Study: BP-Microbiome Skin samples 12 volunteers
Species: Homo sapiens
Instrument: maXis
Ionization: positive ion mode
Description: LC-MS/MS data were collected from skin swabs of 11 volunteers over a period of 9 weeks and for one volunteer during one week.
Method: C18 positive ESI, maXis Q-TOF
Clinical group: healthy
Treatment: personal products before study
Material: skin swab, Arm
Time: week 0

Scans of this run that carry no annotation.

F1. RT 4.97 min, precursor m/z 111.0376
97.009:404  87.002:999

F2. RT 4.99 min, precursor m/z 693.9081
693.903:424  685.393:396  683.473:152  674.402:130  633.866:111  563.305:109  533.294:130  481.353:150  479.227:119  459.473:109  456.283:122  453.121:115  450.235:128  421.200:113  353.211:140  347.157:117  343.165:130  245.143:115  221.137:113  189.044:111  178.115:136  177.113:157  171.138:999  146.939:109  133.084:117  131.068:117  127.111:111  87.045:150

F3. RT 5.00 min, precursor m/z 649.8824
641.377:154  638.895:146  614.285:138  571.331:140  564.334:156  563.333:242  503.282:200  481.205:180  445.527:140  445.225:219  393.997:187  391.240:169  343.220:245  327.207:177  313.199:161  286.915:154  267.122:148  229.147:159  221.135:148  199.093:140  179.104:146  177.110:245  171.137:999  133.085:276  131.066:140  127.114:159  113.059:154  111.046:154

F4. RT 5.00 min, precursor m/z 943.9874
943.995:999  941.344:128  874.308:151  867.907:143  867.772:134  857.950:125  823.192:137  767.342:137  751.129:146  685.111:128  677.442:122  619.390:163  613.255:143  599.369:137  562.900:134  453.256:134  447.111:166  423.120:128  419.460:181  389.143:125  309.058:140  299.175:186  284.767:192  256.791:131  254.097:143  203.065:119  176.076:172  169.054:207

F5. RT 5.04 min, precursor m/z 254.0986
254.097:719  248.980:258  237.215:289  237.182:53  234.958:235  231.936:280  214.074:258  213.919:244  213.017:266  198.942:164  194.027:209  183.911:213  177.027:258  175.117:209  172.093:999  151.984:186  136.121:213  125.094:146  113.975:173  109.100:169  106.141:27  90.904:138

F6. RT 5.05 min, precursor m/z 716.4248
716.421:303  708.424:278  707.911:485  707.404:185  705.433:189  704.935:207  571.008:207  547.299:218  492.111:244  475.449:204  435.211:192  394.210:200  349.213:244  321.123:229  303.212:255  287.150:307  243.137:200  237.145:229  206.990:204  180.116:237  172.142:237  171.170:259  171.136:999  165.092:207  133.085:392  131.066:185  113.060:185  89.060:192

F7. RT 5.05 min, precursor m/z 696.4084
694.376:221  693.909:452  693.363:326  683.328:239  653.362:348  652.392:217  504.304:239  482.226:300  461.235:230  459.282:204  452.812:217  445.943:217  435.431:209  431.260:256  405.988:265  346.965:261  322.228:291  319.763:239  289.162:209  225.111:221  221.135:274  206.876:221  186.136:269  183.092:235  171.135:999  144.083:248  133.081:217  125.100:252

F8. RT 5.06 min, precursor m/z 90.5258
90.525:377  88.178:90  88.023:999  79.053:308

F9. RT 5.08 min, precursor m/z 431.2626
431.260:999  429.252:68  429.212:105  429.025:68  393.189:69  389.253:81  372.264:66  371.260:112  352.937:80  351.047:95  349.198:78  336.157:88  327.148:120  299.086:75  297.136:144  279.126:86  252.857:71  245.068:86  222.960:73  217.060:71  208.954:88  196.020:98  191.056:103  172.094:103  171.136:90  134.065:73  133.066:129  97.070:112

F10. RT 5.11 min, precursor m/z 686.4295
686.434:451  672.391:77  669.401:162  614.004:65  605.864:63  525.021:92  425.237:75  402.016:81  348.158:72  332.174:104  324.913:85  303.219:69  299.179:76  282.140:72  263.173:81  261.145:102  239.142:76  239.031:76  215.166:77  195.130:63  177.143:68  172.142:358  171.138:999  157.094:69  140.066:87  133.087:71  125.056:87  99.042:85

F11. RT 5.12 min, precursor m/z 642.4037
642.402:319  633.360:155  625.372:258  604.133:140  598.094:152  561.797:149  559.109:140  507.250:152  501.224:164  457.162:146  453.188:191  415.666:176  412.192:167  407.243:173  399.243:146  397.905:158  358.832:170  302.848:213  267.002:191  248.005:182  223.979:200  181.118:149  172.139:167  172.099:158  171.135:999  111.044:143  101.059:182  89.056:146

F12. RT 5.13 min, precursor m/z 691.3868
691.384:999  674.362:60  671.418:48  658.362:51  635.273:49  614.329:60  589.250:66  587.037:57  544.201:60  534.934:67  525.286:48  517.049:55  508.272:56  450.885:52  390.194:68  378.179:62  356.903:67  346.051:63  337.196:51  335.155:57  301.049:68  264.911:70  252.117:53  239.145:67  227.126:62  198.891:56  197.085:74  171.142:68
